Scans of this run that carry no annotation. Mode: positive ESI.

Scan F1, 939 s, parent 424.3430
mz,intensity
88.1150,17
102.1299,9
239.1492,100
259.9768,15
262.9815,7
339.1650,43
407.3375,70

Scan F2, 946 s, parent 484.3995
mz,intensity
88.1125,9
102.1268,26
259.9701,14
484.3974,100

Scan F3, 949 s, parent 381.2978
mz,intensity
88.1142,5
102.1291,11
220.9147,2
260.9597,42
280.0987,2
320.9320,30
320.9478,20
362.9913,7
381.2962,100

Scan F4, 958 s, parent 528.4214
mz,intensity
88.1102,3
100.1107,1
102.1272,10
128.9517,1
315.1766,3
371.2442,2
387.2902,6
408.1986,4
467.9753,5
468.0959,1
528.4196,100

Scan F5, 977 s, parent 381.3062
mz,intensity
88.1133,6
102.1291,15
103.1323,9
216.9971,3
260.9358,6
260.9585,100
320.9478,53
321.0076,13

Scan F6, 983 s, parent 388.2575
mz,intensity
88.1133,15
220.9689,11
259.1899,5
302.9754,10
303.0227,10
371.2260,22
371.2393,8
371.3146,39
388.2588,100

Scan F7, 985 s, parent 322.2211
mz,intensity
84.0805,4
97.9913,7
98.9766,7
100.1109,17
104.9925,22
123.0829,3
156.9683,11
158.0107,12
158.0506,3
160.1120,3
167.0854,3
201.9717,12
239.1504,25
243.9742,5
261.9044,6
261.9763,19
262.1340,8
262.9814,100
305.2552,8

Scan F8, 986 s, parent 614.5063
mz,intensity
100.1138,90
223.0634,9
227.2068,14
238.9730,37
252.9798,14
267.0084,15
268.9949,10
281.0177,76
295.0321,21
309.0480,8
309.0795,21
313.2723,11
459.0385,19
529.1530,14
535.2598,21
549.3071,7
553.9581,21
554.1906,7
554.2720,14
563.3347,100
563.3890,21
579.3679,25
579.5385,29
597.3900,37
597.4486,15

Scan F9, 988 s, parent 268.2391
mz,intensity
59.0554,1
73.0297,10
80.9513,9
84.0883,6
88.1142,8
107.9677,4
125.1088,2
126.0895,12
143.1558,50
149.0229,6
152.1000,3
152.1145,15
167.0736,14
167.1479,9
167.1665,7
168.1132,7
181.1303,16
183.0186,7
185.1663,12
191.1622,5
195.1241,26
207.9306,20
208.0960,8
209.1633,19
209.1694,19
223.1211,8
226.1494,5
233.0972,24
251.1422,3
251.1712,8
251.1860,21
268.2369,100

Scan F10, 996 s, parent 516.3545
mz,intensity
133.0845,2
359.1969,5
359.2196,5
401.2137,4
456.0664,2
471.3257,4
516.3510,100

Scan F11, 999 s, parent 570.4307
mz,intensity
100.1144,5
570.4358,100

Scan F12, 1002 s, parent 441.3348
mz,intensity
59.0629,7
88.1125,8
98.9772,2
102.1319,5
261.0283,26
276.9498,3
362.9900,3
380.9355,10
381.0702,28
441.3289,100

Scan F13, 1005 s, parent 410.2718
mz,intensity
88.1088,7
88.1144,2
132.1366,3
262.9863,8
393.2933,56
410.2769,100

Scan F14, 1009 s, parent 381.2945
mz,intensity
102.1292,5
220.9215,5
238.9265,11
260.9540,29
260.9693,9
320.9336,26
320.9515,16
321.0098,2
381.2953,100

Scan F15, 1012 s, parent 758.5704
mz,intensity
184.0728,15
758.5685,100

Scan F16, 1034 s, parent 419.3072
mz,intensity
88.1146,11
89.1134,16
104.9938,6
121.0293,3
149.0200,26
214.8879,7
222.1073,9
232.9716,16
238.8741,9
238.9439,9
239.0301,7
239.1425,9
254.9850,5
255.0509,7
257.0016,7
275.1647,8
287.9355,5
298.9106,5
298.9260,25
298.9533,4
298.9639,8
299.0505,33
299.0895,5
314.9648,23
314.9792,9
315.0032,11
333.9879,8
340.9372,33
356.8664,9
356.9583,6
358.9157,17
358.9533,100
359.0057,23
359.1778,11
363.1598,9
375.0211,12

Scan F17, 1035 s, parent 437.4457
mz,intensity
84.0776,6
88.1150,82
210.1637,15
237.0898,5
256.9641,80
294.1780,18
317.0104,31
317.0549,24
336.1833,19
350.2212,6
350.3321,6
377.1670,13
377.2021,100
377.2410,60
379.1926,13
392.2902,14
395.1496,14
437.4462,86

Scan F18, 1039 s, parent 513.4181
mz,intensity
88.1141,2
102.1290,1
327.2018,14
328.2045,10
453.1753,2
453.2008,6
513.4167,100

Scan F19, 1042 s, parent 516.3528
mz,intensity
88.1146,6
359.2080,16
516.3525,100

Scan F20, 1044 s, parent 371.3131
mz,intensity
59.0619,27
59.0708,15
88.1118,19
101.0620,10
105.0295,24
111.0426,14
147.0644,18
187.0309,5
206.9542,10
206.9847,19
208.9264,24
241.1118,16
250.9463,11
250.9776,21
250.9944,16
251.0212,5
266.9915,65
303.0345,12
308.9897,23
310.9242,100
310.9902,24
311.0412,6
311.0636,18

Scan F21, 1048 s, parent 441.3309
mz,intensity
59.0624,7
88.1150,11
182.9974,12
243.0167,5
261.0263,40
321.0426,16
380.9580,12
441.3349,100

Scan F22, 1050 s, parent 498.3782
mz,intensity
88.1133,32
107.9677,4
263.0517,21
372.9690,77
377.9152,32
377.9728,32
378.0318,11
381.3568,4
394.0388,7
399.2587,7
403.0241,18
413.2644,100
416.2787,19
438.0812,4
438.1580,11
498.3727,100

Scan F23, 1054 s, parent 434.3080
mz,intensity
88.1136,32
102.1273,6
254.9003,6
296.9147,7
346.0455,52
356.9372,87
373.9604,89
434.3128,100

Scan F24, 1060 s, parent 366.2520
mz,intensity
88.1135,35
100.1126,3
201.0455,9
203.0482,3
204.0516,4
279.0941,100
366.2496,34

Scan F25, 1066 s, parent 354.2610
mz,intensity
88.1125,16
107.9690,4
180.9796,8
207.1049,14
276.9305,2
293.9831,7
354.2583,100

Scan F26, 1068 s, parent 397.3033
mz,intensity
59.0627,13
88.1104,1
216.9503,23
256.9608,12
256.9744,2
276.9287,6
397.3065,100

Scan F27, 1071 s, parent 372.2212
mz,intensity
73.0305,9
88.1155,17
311.9778,6
327.1955,100
355.1039,40
355.1894,46
355.1974,63

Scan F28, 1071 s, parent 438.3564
mz,intensity
100.1136,11
100.1229,2
438.3571,100

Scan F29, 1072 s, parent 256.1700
mz,intensity
84.0815,11
105.0332,12
163.0690,12
163.0831,16
239.1481,100
256.1728,5

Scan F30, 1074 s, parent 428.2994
mz,intensity
88.1144,24
100.1080,2
271.1575,11
271.1679,7
428.2946,100

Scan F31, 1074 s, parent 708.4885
mz,intensity
88.1144,2
88.1222,2
89.0647,2
277.2185,8
691.4414,6
708.4816,100

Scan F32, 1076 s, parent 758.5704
mz,intensity
184.0729,17
758.5662,100

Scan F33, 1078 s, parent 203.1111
mz,intensity
83.0004,58
101.0111,44
143.0155,23
143.0538,100
161.0698,3
203.1124,50

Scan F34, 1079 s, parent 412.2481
mz,intensity
83.0854,1
88.1219,2
100.1145,47
283.1949,8
333.9394,6
338.9682,7
351.8566,6
351.9745,12
352.0221,2
376.9243,5
412.2482,100

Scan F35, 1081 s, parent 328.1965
mz,intensity
73.0321,6
89.0585,5
98.9836,10
133.0827,25
175.0021,7
216.0229,8
239.1367,9
283.1791,52
311.1714,100
328.1919,47

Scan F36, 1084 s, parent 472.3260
mz,intensity
227.1245,3
315.1786,18
427.3081,4
472.3228,100

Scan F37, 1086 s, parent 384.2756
mz,intensity
57.0755,1
121.0628,3
157.9064,3
173.9798,5
217.9603,6
227.1262,8
255.1229,30
261.9538,5
323.9507,22
323.9905,19
384.2750,100

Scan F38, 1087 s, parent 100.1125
mz,intensity
53.0410,5
55.0568,88
83.0862,100
100.1139,85

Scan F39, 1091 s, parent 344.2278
mz,intensity
88.1101,3
98.9859,43
152.0558,3
174.9936,26
250.9973,50
251.0513,4
283.9660,2
283.9791,6
327.0092,100
327.0739,75
327.1916,33

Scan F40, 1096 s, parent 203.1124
mz,intensity
82.9985,29
101.0113,44
143.0574,100
203.1110,57

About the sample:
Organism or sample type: Rattus norvegicus
Treatment: 10 minutes exercise
Material: isolated skeletal muscle mitochondria (gastrocnemius)
Strain: high capacity runner (HCR)
Method: positive mode
Dataset: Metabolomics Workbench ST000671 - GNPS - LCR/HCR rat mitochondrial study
